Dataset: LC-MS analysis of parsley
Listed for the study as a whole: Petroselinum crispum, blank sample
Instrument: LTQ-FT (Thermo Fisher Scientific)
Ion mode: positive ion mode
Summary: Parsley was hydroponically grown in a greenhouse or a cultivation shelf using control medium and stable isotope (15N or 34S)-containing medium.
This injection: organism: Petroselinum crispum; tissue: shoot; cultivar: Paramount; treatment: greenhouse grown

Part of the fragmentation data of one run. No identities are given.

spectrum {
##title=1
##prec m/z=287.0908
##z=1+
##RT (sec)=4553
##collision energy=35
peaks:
203.0286 Th / 9999
}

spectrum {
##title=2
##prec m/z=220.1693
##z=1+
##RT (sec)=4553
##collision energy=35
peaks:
104.9452 Th / 2412
121.9600 Th / 9999
}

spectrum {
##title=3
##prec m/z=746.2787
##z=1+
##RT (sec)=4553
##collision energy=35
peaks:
272.1805 Th / 2654
327.2366 Th / 2002
359.2228 Th / 3354
371.1822 Th / 3274
381.1013 Th / 2068
387.4161 Th / 2016
405.6973 Th / 2700
431.5096 Th / 3828
435.8815 Th / 2702
437.2490 Th / 4533
439.4219 Th / 4055
443.1976 Th / 3628
455.1523 Th / 3925
461.0613 Th / 2162
469.3086 Th / 2181
471.2670 Th / 4126
483.3010 Th / 3134
489.3610 Th / 2170
511.3387 Th / 2922
524.4825 Th / 3464
547.5043 Th / 2761
551.6721 Th / 4985
553.7155 Th / 2807
571.5693 Th / 7265
589.2038 Th / 2492
603.6279 Th / 3691
611.7415 Th / 3171
617.4016 Th / 6977
658.5894 Th / 5351
665.9809 Th / 2445
687.3272 Th / 4179
689.2294 Th / 8554
711.5861 Th / 2080
718.3735 Th / 3462
729.7144 Th / 9999
731.7789 Th / 3142
}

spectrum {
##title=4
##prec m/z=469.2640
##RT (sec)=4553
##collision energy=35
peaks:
173.1711 Th / 564
184.1037 Th / 3618
185.0861 Th / 1608
189.0502 Th / 436
195.1955 Th / 648
205.0862 Th / 541
222.9320 Th / 455
229.2745 Th / 458
250.8470 Th / 838
269.0506 Th / 751
281.1409 Th / 521
286.1963 Th / 994
287.0979 Th / 717
291.2074 Th / 425
297.0879 Th / 761
309.1710 Th / 1531
315.1302 Th / 535
321.2121 Th / 690
325.3162 Th / 1761
327.3022 Th / 514
331.2189 Th / 469
337.2103 Th / 1448
379.7902 Th / 727
397.0853 Th / 568
409.3256 Th / 2096
411.1841 Th / 915
416.4347 Th / 517
419.0068 Th / 561
423.3408 Th / 436
427.7784 Th / 2014
433.4041 Th / 646
449.1945 Th / 448
450.7683 Th / 2425
451.4088 Th / 9999
452.3536 Th / 1546
457.9930 Th / 507
}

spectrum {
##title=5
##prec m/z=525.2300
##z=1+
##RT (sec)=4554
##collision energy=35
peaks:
181.0554 Th / 2010
195.2346 Th / 4611
205.0783 Th / 3767
289.0497 Th / 2434
292.9241 Th / 3889
296.2765 Th / 4172
297.0014 Th / 2489
317.0482 Th / 4184
333.2098 Th / 2225
339.1881 Th / 2309
351.1464 Th / 1942
361.3745 Th / 1915
379.0433 Th / 3010
383.3944 Th / 1979
388.3193 Th / 2008
407.2805 Th / 2915
409.4239 Th / 3344
411.4376 Th / 2346
415.6667 Th / 3869
423.8082 Th / 4265
425.2046 Th / 2578
433.3480 Th / 1921
434.7596 Th / 1924
435.3610 Th / 3603
437.2271 Th / 4619
447.4850 Th / 2272
451.1858 Th / 5976
463.5108 Th / 1477
465.1327 Th / 5566
467.3762 Th / 7026
468.3441 Th / 2214
479.1071 Th / 3298
480.9863 Th / 1460
489.3046 Th / 1692
507.4396 Th / 9999
508.4065 Th / 1844
}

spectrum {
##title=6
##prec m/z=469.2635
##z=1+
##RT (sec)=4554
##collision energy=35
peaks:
143.1801 Th / 511
159.0894 Th / 388
178.9821 Th / 392
184.0920 Th / 980
185.1699 Th / 1820
235.0400 Th / 403
236.9876 Th / 1695
241.1970 Th / 1045
243.2416 Th / 622
253.1574 Th / 1043
271.2707 Th / 780
281.3395 Th / 433
311.3728 Th / 1693
326.6685 Th / 599
329.3083 Th / 732
337.1009 Th / 1983
338.2449 Th / 511
345.1975 Th / 558
351.1241 Th / 611
353.1978 Th / 1277
355.4395 Th / 535
365.3221 Th / 699
368.3661 Th / 438
379.2617 Th / 1857
384.2841 Th / 534
385.4160 Th / 367
411.3138 Th / 1171
419.1653 Th / 606
425.0660 Th / 782
433.2092 Th / 1509
439.1627 Th / 698
441.3953 Th / 594
450.8077 Th / 8027
451.5498 Th / 9999
460.3985 Th / 928
469.2676 Th / 692
}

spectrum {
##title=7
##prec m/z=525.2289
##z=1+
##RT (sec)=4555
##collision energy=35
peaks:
208.9780 Th / 2900
217.0362 Th / 2763
239.1346 Th / 1933
265.3122 Th / 1957
279.3069 Th / 2500
281.1498 Th / 2973
295.2826 Th / 2807
299.0235 Th / 2347
307.9724 Th / 1777
317.2228 Th / 5776
325.2700 Th / 2292
337.2527 Th / 2130
357.3999 Th / 1629
377.3018 Th / 2359
381.1197 Th / 2944
385.1500 Th / 1649
393.0511 Th / 1761
399.2526 Th / 2597
403.4529 Th / 1573
411.1373 Th / 4538
415.2708 Th / 2722
419.2327 Th / 1929
425.3526 Th / 2751
435.3682 Th / 7577
437.3768 Th / 5263
449.6799 Th / 2595
451.0748 Th / 1783
452.8289 Th / 2441
465.3709 Th / 7284
467.3503 Th / 9999
471.3187 Th / 4797
473.1424 Th / 1908
480.2202 Th / 4016
506.6677 Th / 8105
507.4153 Th / 7948
508.6179 Th / 3357
}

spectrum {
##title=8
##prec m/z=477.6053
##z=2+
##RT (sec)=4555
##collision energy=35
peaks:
160.8755 Th / 717
245.2356 Th / 652
255.3156 Th / 1340
263.1120 Th / 625
267.5979 Th / 600
283.1987 Th / 998
286.0330 Th / 4006
287.1513 Th / 3540
293.0450 Th / 904
326.6743 Th / 3064
334.4316 Th / 1286
335.4125 Th / 6244
343.1350 Th / 1449
345.4123 Th / 1380
347.2927 Th / 1277
362.0916 Th / 1023
363.5072 Th / 720
375.6136 Th / 1021
383.3244 Th / 2053
393.2121 Th / 1429
395.4547 Th / 1076
403.5250 Th / 1929
412.1720 Th / 1211
419.4395 Th / 1532
420.2672 Th / 2367
421.3469 Th / 719
433.8289 Th / 903
442.1429 Th / 1091
458.5927 Th / 2052
459.4617 Th / 3401
460.2897 Th / 7670
461.0912 Th / 957
466.4621 Th / 1344
584.8463 Th / 2001
668.8880 Th / 9999
669.9504 Th / 6342
}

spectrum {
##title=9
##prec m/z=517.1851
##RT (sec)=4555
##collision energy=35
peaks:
177.0733 Th / 6279
199.1300 Th / 491
231.1071 Th / 485
271.1302 Th / 612
291.1220 Th / 4780
293.2068 Th / 219
295.2451 Th / 449
297.1041 Th / 284
299.2156 Th / 213
309.1631 Th / 275
323.1106 Th / 7670
325.3369 Th / 274
329.2040 Th / 306
355.0342 Th / 803
393.1940 Th / 613
393.8397 Th / 260
396.1553 Th / 209
429.5022 Th / 349
432.8428 Th / 229
443.2220 Th / 516
457.2781 Th / 213
471.2546 Th / 301
485.3233 Th / 9999
497.2540 Th / 261
499.3437 Th / 2807
}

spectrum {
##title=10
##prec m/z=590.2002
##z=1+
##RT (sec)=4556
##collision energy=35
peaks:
237.1878 Th / 1306
241.0151 Th / 1979
255.0837 Th / 1327
270.9980 Th / 4077
287.2528 Th / 2553
300.9097 Th / 1539
307.0799 Th / 1636
311.2559 Th / 1756
317.1375 Th / 1395
328.3884 Th / 1221
343.3539 Th / 2241
369.1444 Th / 1001
378.8466 Th / 1444
386.9688 Th / 1089
399.4365 Th / 1005
405.2721 Th / 2851
421.1335 Th / 3635
429.3721 Th / 1443
437.0807 Th / 2390
447.9986 Th / 3938
459.2592 Th / 2712
461.2167 Th / 1542
463.0984 Th / 1396
485.3993 Th / 1388
523.7000 Th / 4802
525.2272 Th / 1221
528.5472 Th / 1199
529.6167 Th / 2309
530.3563 Th / 1178
533.4095 Th / 1870
545.3547 Th / 3130
547.1836 Th / 2868
555.3989 Th / 1526
567.8205 Th / 1477
573.2686 Th / 9999
574.2285 Th / 3288
}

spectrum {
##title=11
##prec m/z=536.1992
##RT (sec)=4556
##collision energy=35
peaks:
162.8557 Th / 2203
177.0606 Th / 5546
179.0997 Th / 1640
264.1046 Th / 1564
286.7099 Th / 2356
301.1323 Th / 2458
330.9878 Th / 1230
336.1752 Th / 1734
352.2451 Th / 1120
373.9825 Th / 4887
377.4406 Th / 1109
389.1840 Th / 1551
393.0956 Th / 7480
394.7625 Th / 2220
406.2513 Th / 1231
426.7382 Th / 1255
438.0713 Th / 1628
443.3244 Th / 1255
448.3518 Th / 1727
449.5374 Th / 1120
454.9099 Th / 1122
461.8710 Th / 5698
462.8253 Th / 1401
474.8300 Th / 2971
476.2198 Th / 3261
477.2231 Th / 3000
489.6918 Th / 2929
491.2023 Th / 3747
492.0480 Th / 2612
499.3167 Th / 1367
504.1623 Th / 2322
517.2029 Th / 2802
518.4081 Th / 9999
519.2752 Th / 1312
519.9449 Th / 2046
521.2363 Th / 3742
}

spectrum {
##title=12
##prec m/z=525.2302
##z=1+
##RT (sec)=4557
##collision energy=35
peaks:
180.8911 Th / 853
207.0074 Th / 836
239.9161 Th / 2066
287.1287 Th / 774
293.0889 Th / 1451
293.7096 Th / 1721
297.0822 Th / 2176
298.9890 Th / 1351
307.2000 Th / 1291
311.8979 Th / 799
317.0654 Th / 2568
323.3210 Th / 2276
341.2005 Th / 858
352.4040 Th / 2340
353.3544 Th / 913
355.3370 Th / 2452
358.2640 Th / 1395
361.9139 Th / 992
378.3823 Th / 1368
380.3544 Th / 886
383.4308 Th / 5097
395.4562 Th / 1070
408.2888 Th / 918
409.3749 Th / 1368
426.5157 Th / 1561
435.3229 Th / 1065
457.1329 Th / 2390
465.5140 Th / 2595
468.4157 Th / 2861
469.7576 Th / 831
471.5483 Th / 1905
482.1469 Th / 1047
494.9756 Th / 884
497.3271 Th / 1804
507.4303 Th / 9999
508.7968 Th / 9462
}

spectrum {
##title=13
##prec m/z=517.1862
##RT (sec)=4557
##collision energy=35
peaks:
163.0407 Th / 320
176.9831 Th / 6982
199.1380 Th / 469
211.0044 Th / 346
231.2429 Th / 213
253.1112 Th / 392
269.2261 Th / 294
270.9087 Th / 392
277.0422 Th / 204
285.2379 Th / 321
291.0938 Th / 3693
295.2507 Th / 596
300.9590 Th / 211
303.3383 Th / 357
309.2592 Th / 512
323.0817 Th / 7460
325.2382 Th / 367
347.3049 Th / 284
354.9670 Th / 1888
358.1323 Th / 261
385.1669 Th / 293
393.3603 Th / 445
401.2908 Th / 286
422.9683 Th / 210
429.4424 Th / 217
432.3658 Th / 218
457.2111 Th / 594
459.5430 Th / 235
464.0576 Th / 586
473.2475 Th / 342
485.2763 Th / 9999
498.5646 Th / 478
499.2917 Th / 2583
}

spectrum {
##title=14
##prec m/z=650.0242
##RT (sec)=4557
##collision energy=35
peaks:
218.0603 Th / 1494
268.7865 Th / 1637
270.9552 Th / 9857
297.2915 Th / 1565
309.0736 Th / 1758
323.3931 Th / 1955
329.2186 Th / 1516
352.1305 Th / 1554
379.3085 Th / 1793
403.4244 Th / 3881
433.2938 Th / 1918
435.1593 Th / 2285
443.2192 Th / 1680
447.2760 Th / 1471
459.4787 Th / 2151
463.2399 Th / 1517
475.2133 Th / 3249
476.3005 Th / 2252
477.3541 Th / 2435
485.3181 Th / 1555
487.4836 Th / 1815
496.2522 Th / 1489
502.6006 Th / 2697
508.4754 Th / 2062
517.3353 Th / 2290
519.3166 Th / 3205
549.6932 Th / 2519
569.2739 Th / 1532
589.0817 Th / 4516
589.8953 Th / 2402
591.6059 Th / 5141
592.6970 Th / 1516
604.4682 Th / 1611
619.2172 Th / 2842
631.2087 Th / 6713
632.4198 Th / 9999
}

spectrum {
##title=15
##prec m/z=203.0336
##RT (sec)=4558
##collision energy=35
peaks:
131.0181 Th / 1874
147.0686 Th / 4941
159.0191 Th / 9999
175.0151 Th / 3667
}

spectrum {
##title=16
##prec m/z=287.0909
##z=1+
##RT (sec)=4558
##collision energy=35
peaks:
202.1143 Th / 447
203.0550 Th / 9999
204.0400 Th / 7143
}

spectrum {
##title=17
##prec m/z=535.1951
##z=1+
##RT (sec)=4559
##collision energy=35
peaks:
162.9393 Th / 1958
164.0911 Th / 1351
177.2012 Th / 2680
180.1084 Th / 1152
270.9141 Th / 1788
286.9734 Th / 5668
335.9716 Th / 1080
345.0305 Th / 1421
356.1250 Th / 2060
372.8565 Th / 2510
374.0417 Th / 4751
378.2775 Th / 1291
393.3277 Th / 2237
398.9223 Th / 1446
403.3920 Th / 1950
418.4719 Th / 1553
436.4815 Th / 2971
440.1006 Th / 1778
451.9864 Th / 1511
474.0726 Th / 1094
475.5095 Th / 2759
477.0182 Th / 4375
478.1763 Th / 2209
479.4657 Th / 2849
490.1525 Th / 9999
491.8454 Th / 5014
492.5620 Th / 1160
494.2056 Th / 2474
500.7017 Th / 2885
501.3763 Th / 1164
513.7431 Th / 1990
517.2983 Th / 2156
518.4663 Th / 8246
519.6866 Th / 2885
521.2216 Th / 1972
526.6960 Th / 1990
}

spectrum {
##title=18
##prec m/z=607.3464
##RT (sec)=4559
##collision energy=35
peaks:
195.1129 Th / 809
223.0544 Th / 358
253.1612 Th / 367
257.1109 Th / 412
267.2115 Th / 1677
269.2296 Th / 2049
271.0542 Th / 9999
275.2103 Th / 470
285.3029 Th / 1280
287.2772 Th / 610
297.1795 Th / 459
303.1546 Th / 861
305.3352 Th / 384
321.2461 Th / 1276
339.2966 Th / 3073
359.2773 Th / 466
361.3706 Th / 536
377.1723 Th / 1731
379.2900 Th / 418
395.2932 Th / 7275
411.1508 Th / 424
445.3982 Th / 562
463.3452 Th / 2954
464.2910 Th / 2052
475.0676 Th / 5815
479.4490 Th / 883
487.4272 Th / 481
497.2886 Th / 392
511.3773 Th / 496
515.4167 Th / 594
529.2366 Th / 1006
533.2383 Th / 798
547.3994 Th / 362
553.4128 Th / 945
571.4789 Th / 2082
589.4243 Th / 5947
}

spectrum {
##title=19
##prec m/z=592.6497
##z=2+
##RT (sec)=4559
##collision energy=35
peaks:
449.3080 Th / 9999
450.1940 Th / 347
457.5104 Th / 619
458.3566 Th / 1084
459.3560 Th / 462
469.4020 Th / 258
}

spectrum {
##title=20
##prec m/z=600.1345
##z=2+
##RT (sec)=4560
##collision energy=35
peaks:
286.0609 Th / 242
457.4919 Th / 9999
458.2247 Th / 1595
}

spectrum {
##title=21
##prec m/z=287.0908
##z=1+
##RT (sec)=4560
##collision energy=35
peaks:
202.1807 Th / 576
202.9787 Th / 9999
204.0061 Th / 7485
}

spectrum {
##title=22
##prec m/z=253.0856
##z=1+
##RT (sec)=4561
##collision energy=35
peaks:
102.9603 Th / 342
128.9048 Th / 1023
150.9451 Th / 9999
167.0964 Th / 397
179.0059 Th / 453
185.1078 Th / 280
197.1369 Th / 553
225.0882 Th / 964
235.0751 Th / 446
238.1467 Th / 1512
}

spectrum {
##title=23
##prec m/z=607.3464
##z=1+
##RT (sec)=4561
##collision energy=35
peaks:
195.1370 Th / 795
210.9669 Th / 701
267.1175 Th / 2883
269.2762 Th / 2512
271.1289 Th / 9999
275.2746 Th / 491
285.1945 Th / 1241
287.1900 Th / 779
293.3168 Th / 404
297.1666 Th / 420
303.1313 Th / 1291
313.1944 Th / 504
321.1911 Th / 2002
339.3186 Th / 4716
359.3707 Th / 569
361.3324 Th / 456
377.2903 Th / 2145
395.1794 Th / 8910
445.3945 Th / 982
463.3467 Th / 5961
464.3199 Th / 2529
475.1830 Th / 7568
479.3936 Th / 1651
487.3708 Th / 507
497.3223 Th / 423
511.3651 Th / 679
515.4124 Th / 964
525.4250 Th / 451
529.4124 Th / 1123
533.3927 Th / 1036
535.2979 Th / 478
543.2844 Th / 484
547.2000 Th / 933
553.3354 Th / 1983
571.4023 Th / 4760
589.4144 Th / 7426
}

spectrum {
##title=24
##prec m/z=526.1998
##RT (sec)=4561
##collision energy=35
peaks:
160.1597 Th / 447
163.9248 Th / 948
189.1235 Th / 460
211.1985 Th / 561
225.1626 Th / 660
229.2376 Th / 799
257.3244 Th / 683
266.0746 Th / 565
284.0762 Th / 975
286.1977 Th / 837
287.1627 Th / 482
294.1677 Th / 503
297.0874 Th / 484
306.0645 Th / 759
308.2598 Th / 825
309.1594 Th / 561
334.3584 Th / 1344
382.3521 Th / 820
383.8213 Th / 1196
394.4543 Th / 1090
395.3877 Th / 452
397.2623 Th / 1177
411.8665 Th / 680
426.2979 Th / 1647
440.2972 Th / 679
451.3797 Th / 1927
461.0626 Th / 1039
462.6814 Th / 856
465.3796 Th / 2851
467.6719 Th / 1998
468.5498 Th / 974
484.2532 Th / 998
495.3030 Th / 823
498.4140 Th / 997
507.7751 Th / 9999
508.8487 Th / 2253
}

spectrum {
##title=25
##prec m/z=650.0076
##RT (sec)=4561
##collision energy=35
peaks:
271.1583 Th / 7538
272.1676 Th / 1819
291.2329 Th / 1125
327.2583 Th / 2685
365.1162 Th / 1515
382.8865 Th / 1319
385.1979 Th / 1094
389.4507 Th / 1450
396.1038 Th / 1091
401.3556 Th / 1276
403.3408 Th / 2143
417.6640 Th / 1771
436.6920 Th / 1355
437.5167 Th / 1687
449.3248 Th / 1802
451.6611 Th / 1105
462.2750 Th / 1283
475.1318 Th / 4130
484.2432 Th / 1637
501.2150 Th / 2905
507.6070 Th / 1721
517.3004 Th / 1857
549.5468 Th / 1755
574.9042 Th / 1258
578.2762 Th / 1481
589.5100 Th / 4004
593.3607 Th / 1125
595.8266 Th / 1415
602.2943 Th / 3120
604.0616 Th / 3640
611.9611 Th / 1806
613.3720 Th / 2262
617.1182 Th / 1096
621.4692 Th / 1147
631.2143 Th / 9999
632.4401 Th / 3420
}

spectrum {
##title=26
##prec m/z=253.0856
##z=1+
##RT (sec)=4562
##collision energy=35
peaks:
102.9611 Th / 377
129.0131 Th / 1521
141.0043 Th / 310
147.0515 Th / 206
151.0445 Th / 9999
167.1084 Th / 753
169.1018 Th / 246
185.0431 Th / 364
197.0753 Th / 608
207.1285 Th / 216
225.1163 Th / 1175
235.2112 Th / 889
238.0800 Th / 2120
}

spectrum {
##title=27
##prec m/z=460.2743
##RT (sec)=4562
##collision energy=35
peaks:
147.0980 Th / 251
207.0509 Th / 1091
237.2701 Th / 214
250.9644 Th / 610
286.0665 Th / 380
287.0472 Th / 323
295.0786 Th / 753
306.7434 Th / 202
353.0369 Th / 214
382.1731 Th / 265
383.1626 Th / 654
423.4647 Th / 509
424.8926 Th / 9999
431.4205 Th / 213
441.9622 Th / 245
442.8384 Th / 509
}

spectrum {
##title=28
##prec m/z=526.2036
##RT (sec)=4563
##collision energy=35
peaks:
206.0477 Th / 1170
208.8869 Th / 1372
222.0969 Th / 759
234.1903 Th / 1378
239.2306 Th / 714
277.1708 Th / 1346
281.0695 Th / 758
297.2864 Th / 1661
333.2739 Th / 1490
335.4155 Th / 1842
337.0798 Th / 1216
341.3430 Th / 1470
359.3322 Th / 955
363.2826 Th / 1247
365.9277 Th / 1243
372.7604 Th / 1399
383.2004 Th / 1919
388.3232 Th / 670
396.3300 Th / 2146
408.3863 Th / 3029
414.0859 Th / 1348
421.6550 Th / 957
427.2766 Th / 1224
435.5080 Th / 1133
438.3054 Th / 1064
459.1049 Th / 690
462.3311 Th / 1067
465.2026 Th / 1240
466.4169 Th / 2917
467.3440 Th / 1132
468.1879 Th / 2881
479.4638 Th / 3386
495.3585 Th / 955
507.6807 Th / 9999
508.6976 Th / 4592
509.5038 Th / 2265
}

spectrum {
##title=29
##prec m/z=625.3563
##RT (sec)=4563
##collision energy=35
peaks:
238.9269 Th / 1765
252.2363 Th / 1138
275.0959 Th / 1236
287.1649 Th / 1223
293.2351 Th / 1307
295.1478 Th / 955
301.0792 Th / 1711
319.0205 Th / 1465
339.2934 Th / 1158
393.4327 Th / 1774
395.2964 Th / 2524
399.1132 Th / 1561
413.1866 Th / 2873
419.1671 Th / 1301
421.3867 Th / 1300
423.2979 Th / 856
435.4230 Th / 1433
437.2115 Th / 1023
445.4968 Th / 1365
451.3580 Th / 911
459.4138 Th / 1063
463.0192 Th / 3203
467.2721 Th / 1339
509.3453 Th / 3818
537.0911 Th / 1110
539.0353 Th / 1304
563.3268 Th / 2734
565.2875 Th / 2942
567.4282 Th / 1743
579.0703 Th / 1321
580.9072 Th / 2683
581.6279 Th / 1153
589.3387 Th / 2510
593.2696 Th / 2026
604.1331 Th / 1097
607.2851 Th / 9999
}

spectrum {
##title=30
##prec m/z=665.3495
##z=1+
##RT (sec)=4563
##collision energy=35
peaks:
453.2340 Th / 9999
454.3954 Th / 287
}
